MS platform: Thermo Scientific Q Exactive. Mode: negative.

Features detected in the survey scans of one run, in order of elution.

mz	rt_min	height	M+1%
240.075	9.40	5.1e4	-
318.028	9.42	2.4e5	-
201.124	9.42	1.7e5	-
221.111	9.42	1.0e5	-
221.104	9.42	8.3e4	-
298.044	9.42	7.9e4	-
204.099	9.42	7.0e4	-
99.045	9.42	5.1e4	-
445.199	9.45	3.2e5	22
459.195	9.45	1.8e5	-
334.020	9.45	1.5e5	-
144.045	9.45	1.4e5	-
240.085	9.45	1.2e5	-
405.164	9.45	1.2e5	-
346.015	9.45	1.2e5	-
444.203	9.45	1.0e5	-
388.184	9.45	9.2e4	-
336.017	9.45	8.0e4	-
517.154	9.45	7.3e4	-
361.039	9.45	6.5e4	-
437.506	9.45	5.8e4	-
436.924	9.45	5.6e4	-
400.054	9.45	5.1e4	-
143.021	9.45	5.1e4	-
300.106	9.47	3.2e5	12
248.973	9.47	6.3e4	-
131.071	9.47	5.6e4	-
322.088	9.47	5.3e4	-
392.068	9.47	4.6e4	-
127.001	9.49	7.4e4	-
193.910	9.49	5.3e4	-
307.112	9.49	5.0e4	-
164.051	9.49	4.1e4	-
181.073	9.52	3.3e5	11
105.989	9.52	3.3e5	-
130.040	9.52	1.8e5	-
223.020	9.52	5.8e4	-
156.965	9.52	5.3e4	-
217.999	9.56	3.1e5	-
233.064	9.56	1.7e5	-
132.045	9.56	5.9e4	-
123.989	9.56	5.3e4	-
202.029	9.56	4.4e4	-
131.042	9.59	2.4e5	-
242.078	9.59	2.4e5	-
214.083	9.59	5.3e4	-
159.102	9.59	4.6e4	-
260.083	9.61	1.4e5	-
221.154	9.61	1.0e5	-
162.056	9.61	9.8e4	-
128.900	9.61	4.8e4	-
131.138	9.63	4.1e5	-
317.148	9.63	2.9e5	21
194.046	9.63	1.9e5	-
157.087	9.63	1.3e5	-
242.151	9.63	9.1e4	-
243.103	9.63	6.7e4	-
94.972	9.63	6.4e4	-
89.035	9.63	6.0e4	-
219.100	9.66	3.3e5	16
283.264	9.66	3.2e5	-
164.139	9.66	2.4e5	-
321.080	9.66	2.3e5	-
173.004	9.66	2.2e5	-
244.099	9.66	2.0e5	-
228.064	9.66	1.9e5	-
295.166	9.66	1.3e5	-
448.196	9.66	1.0e5	-
373.173	9.66	1.0e5	-
300.167	9.66	9.0e4	-
382.117	9.66	8.9e4	-
280.949	9.66	8.6e4	-
264.032	9.66	8.5e4	-
197.087	9.66	8.2e4	-
166.064	9.66	8.0e4	-
235.061	9.66	6.8e4	-
304.052	9.66	4.0e4	-
306.049	9.68	3.5e5	11
377.123	9.68	2.7e5	24
167.836	9.68	2.4e5	-
409.147	9.68	2.3e5	-
113.061	9.68	2.3e5	-
299.138	9.68	1.8e5	-
169.833	9.68	1.6e5	-
371.180	9.68	1.3e5	-
252.083	9.68	1.2e5	-
225.795	9.68	1.1e5	-
215.015	9.68	9.1e4	-
285.157	9.68	8.8e4	-
171.831	9.68	8.3e4	-
226.801	9.68	8.2e4	-
163.040	9.68	8.2e4	-
145.050	9.68	7.2e4	-
227.074	9.68	6.8e4	-
219.211	9.68	6.7e4	-
170.080	9.70	3.5e5	-
359.150	9.70	3.0e5	9
430.223	9.70	1.5e5	-
214.069	9.70	1.3e5	-
343.172	9.70	1.3e5	-
